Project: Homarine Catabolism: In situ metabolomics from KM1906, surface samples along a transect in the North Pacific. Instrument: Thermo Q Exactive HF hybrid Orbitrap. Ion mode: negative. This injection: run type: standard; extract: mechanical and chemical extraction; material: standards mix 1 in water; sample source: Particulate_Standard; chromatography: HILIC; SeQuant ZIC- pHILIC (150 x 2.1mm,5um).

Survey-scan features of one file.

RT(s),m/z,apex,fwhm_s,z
1135,123.940,4.9e4,17,-
1135,107.049,4.7e4,8,-
1136,151.039,5.3e4,10,-
1137,164.939,7.0e4,10,-
1137,257.948,5.4e4,5,-
1137,208.044,4.4e4,6,-
1138,230.967,5.4e4,9,-
1138,212.240,1.1e5,12,-
1139,61.017,2.5e5,9,-
1139,227.009,1.1e5,32,-
1139,198.078,1.1e5,6,-
1139,135.055,8.5e4,6,-
1139,150.030,8.3e4,7,-
1139,138.030,7.1e4,7,-
1139,72.008,5.6e4,4,-
1141,215.083,6.7e4,20,-
1142,61.001,1.9e5,23,-
1142,152.046,1.0e5,6,-
1142,146.072,1.0e5,6,-
1142,96.056,8.9e4,7,-
1142,84.019,6.9e4,4,-
1143,100.039,5.6e4,10,-
1143,61.027,5.5e4,18,-
1143,172.007,4.8e4,7,-
1144,61.001,2.2e5,36,-
1145,156.000,1.6e5,18,-
1145,263.912,8.4e4,16,-
1146,103.039,6.1e4,12,-
1146,235.121,5.2e4,10,-
1148,115.003,6.3e4,14,-
1149,325.185,5.8e4,8,-
1150,66.009,1.4e5,11,-
1151,188.954,8.5e4,85,-
1152,228.933,6.1e4,8,-
1152,140.046,5.4e4,8,-
1153,116.949,7.5e4,19,-
1153,141.966,6.6e4,46,-
1153,311.169,6.0e4,7,-
1153,164.939,4.9e4,12,-
1154,131.035,2.4e5,5,-
1154,198.078,8.8e4,13,-
1154,146.072,8.7e4,6,-
1154,166.061,6.6e4,7,-
1155,94.931,4.8e4,5,-
1156,135.035,5.6e4,9,-
1157,123.942,4.1e4,8,-
1158,165.019,6.9e4,35,-
1158,71.013,6.6e4,16,-
1158,166.952,5.0e4,8,-
1158,91.021,2.1e5,16,-
1158,113.023,4.2e4,7,-
1159,195.947,5.8e4,11,-
1159,165.040,5.1e4,5,-
1161,114.934,4.1e4,12,-
1162,121.051,2.0e5,13,-
1162,90.009,1.0e5,11,-
1162,111.055,7.4e4,12,-
1162,110.043,5.2e4,13,-
1162,215.083,4.5e4,11,-
1162,123.965,3.7e4,10,-
1163,211.912,2.9e5,5,-
1163,61.998,1.8e5,185,-
1163,138.914,5.9e4,18,-
1164,61.018,3.2e5,5,-
1164,212.241,1.4e5,5,-
1164,117.018,9.0e4,62,-
1164,211.063,5.5e4,9,-
1165,91.021,2.7e5,115,-
1165,67.029,6.0e4,9,-
1165,185.010,5.3e4,6,-
1166,144.056,7.5e4,5,-
1166,142.962,6.3e4,48,-
1166,115.003,5.8e4,14,-
1166,155.946,5.5e4,16,-
1167,227.011,1.0e5,33,-
1167,173.977,8.3e4,102,-
1167,93.017,5.1e4,24,-
1167,80.011,7.9e4,68,-
1167,250.922,5.4e4,5,-
1168,193.973,8.1e4,63,-
1168,147.067,8.1e4,10,-
1168,111.019,6.2e4,13,-
1168,187.062,5.9e4,15,-
1168,100.039,5.1e4,15,-
1169,61.115,1.4e5,37,-
1169,175.062,1.2e5,13,-
1169,177.078,7.8e4,5,-
1169,202.074,6.7e4,6,-
1169,146.035,6.0e4,10,-
1169,63.961,5.8e4,34,-
1170,156.000,1.4e5,8,-
1170,136.979,7.6e4,31,-
1170,258.944,5.6e4,18,-
1170,160.051,5.2e4,6,-
1172,135.035,5.5e4,10,-
1172,146.024,4.7e4,14,-
1173,258.921,5.7e4,14,-
1174,185.010,5.3e4,7,-
1174,206.163,4.4e4,6,-
1176,143.071,4.9e4,14,-
